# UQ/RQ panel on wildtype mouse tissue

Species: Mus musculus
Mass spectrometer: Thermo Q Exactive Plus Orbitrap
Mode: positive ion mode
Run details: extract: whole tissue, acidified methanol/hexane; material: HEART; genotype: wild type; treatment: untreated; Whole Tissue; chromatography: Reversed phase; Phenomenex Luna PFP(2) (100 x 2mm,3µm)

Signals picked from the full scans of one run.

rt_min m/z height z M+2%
4.77 953.743 2.6e4 1 -
4.77 929.738 2.3e4 - -
4.77 888.658 2.2e4 - -
4.77 728.590 2.2e4 - -
4.77 951.686 2.2e4 - -
4.77 943.732 2.1e4 1 -
4.77 801.609 2.1e4 - -
4.77 688.519 1.8e4 - -
4.77 957.742 1.7e4 1 94
4.77 720.656 1.6e4 - -
4.77 736.669 1.5e4 - -
4.77 780.687 1.5e4 - -
4.77 876.756 1.4e4 - -
4.77 705.510 1.4e4 - -
4.77 853.723 1.3e4 - -
4.77 970.748 1.3e4 - -
4.77 772.619 1.3e4 - -
4.77 699.596 1.2e4 - -
4.78 692.652 2.1e4 1 -
4.78 689.529 2.0e4 - -
4.78 659.513 1.8e4 - -
4.78 926.738 1.8e4 - -
4.78 916.706 1.7e4 - -
4.78 901.707 1.6e4 - -
4.78 815.671 1.6e4 - -
4.78 851.584 1.5e4 - -
4.78 769.654 1.5e4 - -
4.78 727.618 1.5e4 - -
4.78 673.468 1.4e4 - -
4.78 743.634 1.4e4 - -
4.78 820.726 1.4e4 - -
4.78 755.646 1.3e4 - -
4.78 690.519 1.2e4 - -
4.78 711.537 1.2e4 - -
4.79 856.682 2.1e4 - -
4.79 677.466 2.1e4 - -
4.79 625.607 1.6e4 - -
4.79 864.761 1.3e4 - -
4.79 684.587 1.2e4 - -
4.79 686.551 1.2e4 - -
4.79 643.527 1.1e4 - -
4.80 858.679 2.3e4 - -
4.80 941.736 2.2e4 - -
4.80 792.578 2.2e4 - -
4.80 878.758 1.9e4 - -
4.80 771.648 1.8e4 - -
4.80 797.664 1.5e4 - -
4.80 957.727 1.4e4 - -
4.80 754.636 1.3e4 - -
4.80 699.604 1.1e4 - -
4.81 871.722 2.4e4 1 -
4.81 857.678 2.3e4 - -
4.81 775.447 2.0e4 - -
4.81 744.582 2.0e4 - -
4.81 668.613 1.8e4 - -
4.81 759.571 1.7e4 - -
4.81 626.597 1.4e4 - -
4.81 866.710 1.4e4 - -
4.82 666.638 2.8e4 1 -
4.82 922.771 2.5e4 - -
4.82 697.503 2.2e4 - -
4.82 723.510 2.2e4 - -
4.82 636.644 2.0e4 - -
4.82 816.654 1.5e4 - -
4.82 740.636 1.2e4 - -
4.83 651.551 2.4e4 - -
4.83 619.530 2.0e4 - -
4.83 702.535 1.6e4 - -
4.83 673.631 1.5e4 - -
4.83 969.745 1.3e4 - -
4.83 732.537 1.3e4 - -
4.84 616.579 3.1e4 - -
4.84 842.684 2.6e4 - -
4.84 863.611 2.2e4 - -
4.84 636.632 2.1e4 1 -
4.84 858.667 2.0e4 - -
4.84 914.748 1.9e4 - -
4.84 951.672 1.7e4 - -
4.84 695.446 1.5e4 - -
4.84 704.523 1.5e4 - -
4.84 670.420 1.5e4 - -
4.84 948.804 1.4e4 - -
4.84 993.674 1.4e4 - -
4.84 717.554 1.4e4 - -
4.84 639.353 1.3e4 - -
4.84 765.516 1.3e4 - -
4.84 721.488 1.2e4 - -
4.84 810.543 1.2e4 - -
4.84 642.602 1.2e4 - -
4.85 764.648 2.7e4 1 -
4.85 847.636 2.7e4 - -
4.85 927.729 2.6e4 - -
4.85 640.627 2.3e4 - -
4.85 730.663 2.3e4 - -
4.85 785.563 2.1e4 - -
4.85 843.701 2.0e4 - -
4.85 899.729 1.9e4 - -
4.85 851.599 1.8e4 - -
4.85 775.564 1.8e4 - -
4.85 626.398 1.8e4 - -
4.85 757.465 1.7e4 - -
4.85 713.623 1.6e4 - -
4.85 637.393 1.4e4 - -
4.85 945.721 1.2e4 - -
4.85 738.638 1.1e4 - -
4.86 928.742 2.5e4 1 -
4.86 733.541 1.3e4 - -
4.86 804.699 1.2e4 1 -
4.87 762.698 1.9e4 - -
4.88 812.629 3.1e4 1 -
4.88 926.728 1.7e4 - -
4.88 642.506 1.7e4 - -
4.88 748.554 1.3e4 - -
4.89 784.680 1.8e4 - -
4.90 929.725 2.0e4 - -
4.90 951.697 1.8e4 - -
4.90 747.531 1.2e4 - -
4.91 629.597 2.1e4 - -
4.91 887.719 1.9e4 - -
4.91 753.517 1.6e4 - -
4.91 844.677 1.5e4 - -
4.91 964.789 1.5e4 1 -
4.91 687.633 1.2e4 - -
4.91 656.387 1.1e4 - -
4.92 665.572 2.2e4 - -
4.92 635.455 1.7e4 - -
4.93 906.795 2.0e4 - -
4.93 635.466 1.7e4 - -
4.93 872.759 1.5e4 - -
4.93 719.661 1.4e4 - -
4.94 941.729 2.1e4 - -
4.94 953.732 1.8e4 - -
4.94 760.565 1.7e4 - -
4.94 956.748 1.6e4 - -
4.95 702.520 3.0e4 1 -
4.95 938.752 2.7e4 - -
4.95 685.544 2.5e4 - -
4.95 718.666 2.4e4 - -
4.95 871.739 2.4e4 1 -
4.95 711.550 2.1e4 - -
4.95 675.496 1.9e4 1 -
4.95 924.767 1.5e4 - -
4.95 749.541 1.3e4 - -
4.95 959.722 1.3e4 - -
4.96 680.588 2.7e4 1 -
4.96 902.722 1.9e4 - -
4.96 732.547 1.8e4 - -
4.96 686.542 1.8e4 - -
4.96 649.440 1.8e4 - -
4.96 930.772 1.8e4 - -
4.96 664.662 1.7e4 1 -
4.96 969.775 1.6e4 - -
4.96 944.744 1.5e4 - -
4.96 954.762 1.3e4 - -
4.96 984.272 1.2e4 - -
4.96 797.137 1.2e4 - -
4.96 759.581 1.2e4 - -
4.96 726.622 1.2e4 - -
4.96 862.748 1.1e4 - -
4.97 886.732 2.6e4 - -
4.97 732.556 1.6e4 - -
4.97 757.586 1.5e4 - -
4.97 839.673 1.3e4 - -
4.98 914.756 2.2e4 - -
4.98 747.529 1.4e4 - -
4.98 880.612 1.2e4 - -
4.99 990.749 2.9e4 1 -
4.99 654.648 2.0e4 1 -
4.99 962.765 1.2e4 - -
5.00 787.585 2.8e4 - -
5.00 840.667 1.5e4 - -
5.00 811.627 1.2e4 - -
5.01 792.675 3.2e4 - -
5.01 642.606 3.0e4 1 34
5.01 740.648 2.2e4 - -
5.01 746.584 2.0e4 - -
5.01 647.562 1.5e4 - -
5.01 801.602 1.4e4 - -
5.01 803.606 1.2e4 - -
5.02 745.597 3.1e4 - -
5.02 867.707 3.1e4 - -
5.02 674.631 2.9e4 1 -
5.02 760.583 2.4e4 - -
5.02 813.611 2.3e4 - -
5.02 858.684 2.3e4 - -
5.02 904.764 1.8e4 - -
5.02 723.503 1.8e4 - -
5.02 751.525 1.7e4 - -
5.02 762.569 1.6e4 - -
5.03 621.435 3.0e4 - -
5.03 825.679 2.2e4 - -
5.03 878.748 1.8e4 - -
5.03 849.572 1.6e4 - -
5.03 664.662 1.5e4 - -
5.03 854.706 1.5e4 - -
5.03 949.658 1.5e4 - -
5.03 855.697 1.5e4 - -
5.03 699.499 1.3e4 - -
5.03 848.772 1.3e4 - -
5.03 734.696 1.3e4 - -
5.04 741.525 2.3e4 1 -
5.04 899.699 2.1e4 - -
5.04 901.699 2.0e4 - -
5.04 818.472 1.7e4 - -
5.04 855.175 1.6e4 - -
5.04 740.521 1.3e4 - -
5.05 834.595 3.1e4 - -
5.05 841.690 3.0e4 - -
5.05 795.636 2.9e4 - -
5.05 925.692 2.4e4 - -
5.05 741.532 1.9e4 1 -
5.05 820.608 1.2e4 - -
5.05 743.541 1.1e4 - -
5.05 969.748 1.1e4 - -
5.06 670.611 2.9e4 1 -
5.06 814.658 2.3e4 - -
5.06 731.424 2.2e4 - -
5.06 658.508 2.1e4 - -
5.06 943.726 2.1e4 - -
5.06 818.600 1.9e4 - -
5.06 791.534 1.8e4 - -
5.06 926.709 1.8e4 - -
5.06 757.457 1.6e4 - -
5.06 633.638 1.6e4 - -
5.06 732.677 1.5e4 1 -
5.06 851.579 1.1e4 - -
5.07 723.507 2.2e4 - -
5.07 934.690 2.1e4 - -
5.07 793.568 1.4e4 - -
5.07 884.197 1.2e4 - -
5.08 644.600 2.5e4 1 -
5.08 815.678 1.9e4 - -
5.09 871.739 2.0e4 - -
5.09 635.451 1.6e4 - -
5.09 776.574 1.4e4 - -
5.09 913.219 1.3e4 - -
5.09 955.751 1.3e4 - -
5.09 957.712 1.2e4 - -
5.10 818.457 2.9e4 - -
5.10 687.385 2.4e4 - -
5.10 857.667 2.3e4 1 -
5.10 649.438 2.2e4 - -
5.10 716.537 1.9e4 - -
5.10 725.540 1.8e4 - -
5.10 732.546 1.8e4 - -
5.10 647.469 1.6e4 - -
5.10 755.550 1.6e4 - -
5.10 959.733 1.5e4 - -
5.10 715.514 1.3e4 - -
5.10 787.461 1.1e4 - -
5.11 767.530 1.5e4 - -
5.11 751.521 1.4e4 - -
5.11 708.620 1.4e4 1 -
5.11 635.562 1.4e4 - -
5.12 729.543 2.3e4 - -
5.12 668.642 2.1e4 1 -
5.12 929.721 1.9e4 - -
5.12 829.648 1.8e4 - -
5.12 775.436 1.7e4 - -
5.12 813.623 1.6e4 - -
5.12 675.502 1.3e4 - -
5.12 689.520 1.2e4 - -
5.13 933.688 2.9e4 - -
5.13 879.591 2.5e4 - -
5.13 835.569 2.3e4 - -
5.13 931.679 2.2e4 - -
5.13 688.646 1.8e4 1 -
5.13 945.727 1.6e4 - -
5.13 699.391 1.6e4 - -
5.13 748.544 1.5e4 - -
5.13 727.567 1.4e4 - -
5.13 746.693 1.1e4 - -
5.15 972.733 1.7e4 - -
5.15 765.524 1.3e4 - -
5.15 815.667 1.3e4 - -
5.16 920.725 3.1e4 - -
5.16 668.654 2.0e4 - -
5.16 880.776 2.0e4 - -
5.16 930.757 1.7e4 - -
5.16 682.601 1.5e4 - -
5.16 687.550 1.3e4 - -
5.16 629.499 1.2e4 - -
5.17 703.532 2.1e4 - -
5.17 704.521 2.0e4 - -
5.17 970.759 1.5e4 - -
5.18 868.712 2.5e4 - -
5.18 853.745 2.4e4 1 -
5.18 834.733 1.9e4 1 109
5.18 975.748 1.6e4 - -
5.18 827.716 1.5e4 - -
5.18 699.407 1.1e4 - -
5.19 677.488 1.5e4 - -
5.19 879.761 1.2e4 - -
5.20 690.529 1.2e4 - -
5.21 881.648 2.2e4 - -
5.21 951.663 1.7e4 - -
5.21 750.524 1.7e4 - -
5.21 731.423 1.6e4 - -
5.21 717.549 1.1e4 - -
5.22 865.688 2.7e4 - -
5.22 860.743 2.1e4 - -
5.22 799.649 1.7e4 - -
5.22 668.627 1.4e4 - -
5.23 927.706 2.7e4 - -
5.23 908.674 2.6e4 - -
5.23 928.742 2.6e4 - -
5.23 858.666 2.3e4 - -
5.23 930.764 1.7e4 - -
5.23 923.622 1.6e4 - -
5.23 833.603 1.5e4 - -
5.23 830.642 1.4e4 - -
5.23 808.710 1.2e4 - -
5.24 932.810 2.8e4 - -
5.24 611.354 2.5e4 1 -
5.24 902.724 1.9e4 - -
5.24 624.634 1.9e4 - -
5.24 753.505 1.8e4 - -
5.24 677.472 1.4e4 - -
5.24 833.589 1.2e4 - -
5.25 951.678 2.0e4 - -
5.25 693.463 1.9e4 - -
5.25 863.618 1.9e4 - -
5.25 699.400 1.9e4 - -
5.25 950.666 1.5e4 - -
5.25 775.447 1.5e4 - -
5.25 880.754 1.5e4 - -
5.25 776.575 1.5e4 - -
5.25 645.496 1.4e4 - -
5.25 837.579 1.4e4 - -
5.25 797.524 1.4e4 - -
5.25 810.550 1.3e4 - -
5.25 946.731 1.2e4 - -
5.25 829.614 1.2e4 - -
5.25 675.491 1.2e4 - -
5.25 696.656 1.2e4 - -
5.26 953.725 2.0e4 1 -
5.26 644.617 1.9e4 1 58
5.26 633.647 1.8e4 - -
5.26 967.678 1.4e4 - -
5.26 757.464 1.2e4 - -
5.26 853.719 1.2e4 - -
5.27 842.684 1.7e4 - -
5.27 872.730 1.3e4 - -
5.28 648.478 1.2e4 - -
5.28 658.612 1.1e4 - -
5.29 619.426 1.8e4 - -
5.29 858.677 1.7e4 - -
5.30 956.762 1.2e4 - -
5.31 886.727 3.2e4 - -
5.31 843.716 2.9e4 1 -
5.31 787.606 2.3e4 - -
5.31 716.553 1.9e4 - -
5.31 605.527 1.5e4 - -
5.31 680.669 1.4e4 1 -
5.32 898.753 2.6e4 - -
5.32 905.630 2.0e4 - -
5.32 649.421 1.7e4 - -
5.32 647.490 1.7e4 - -
5.32 838.750 1.5e4 - -
5.32 993.676 1.2e4 - -
5.32 777.579 1.2e4 - -
5.33 923.784 2.5e4 - -
5.33 687.399 1.6e4 - -
5.33 743.433 1.6e4 - -
5.33 601.515 1.5e4 - -
5.33 862.609 1.2e4 - -
5.34 865.771 2.0e4 - -
5.34 879.617 1.9e4 - -
5.34 929.710 1.8e4 - -
5.34 753.516 1.8e4 - -
5.34 801.601 1.6e4 - -
5.34 809.575 1.3e4 - -
5.34 788.642 1.1e4 - -
5.34 721.491 1.1e4 - -
5.35 916.812 3.1e4 - -
5.35 871.729 2.8e4 - -
5.35 614.490 2.1e4 - -
5.35 642.509 2.0e4 - -
5.36 621.434 2.9e4 - -
5.36 732.557 2.4e4 - -
5.36 812.634 2.1e4 1 -
5.36 811.631 2.0e4 - -
5.36 649.430 1.9e4 - -
5.36 758.574 1.6e4 - -
5.36 677.480 1.5e4 - -
5.36 744.577 1.4e4 - -
5.36 751.518 1.2e4 - -
5.37 887.738 2.7e4 - -
5.37 688.524 2.3e4 - -
5.37 687.384 2.3e4 - -
5.37 762.577 1.9e4 - -
5.37 940.819 1.9e4 - -
5.37 924.779 1.9e4 - -
5.37 839.658 1.8e4 - -
5.37 657.506 1.3e4 - -
5.38 947.725 1.9e4 - -
5.38 648.475 1.4e4 - -
5.38 690.522 1.3e4 - -
5.38 859.682 1.3e4 - -
5.39 857.651 1.5e4 - -
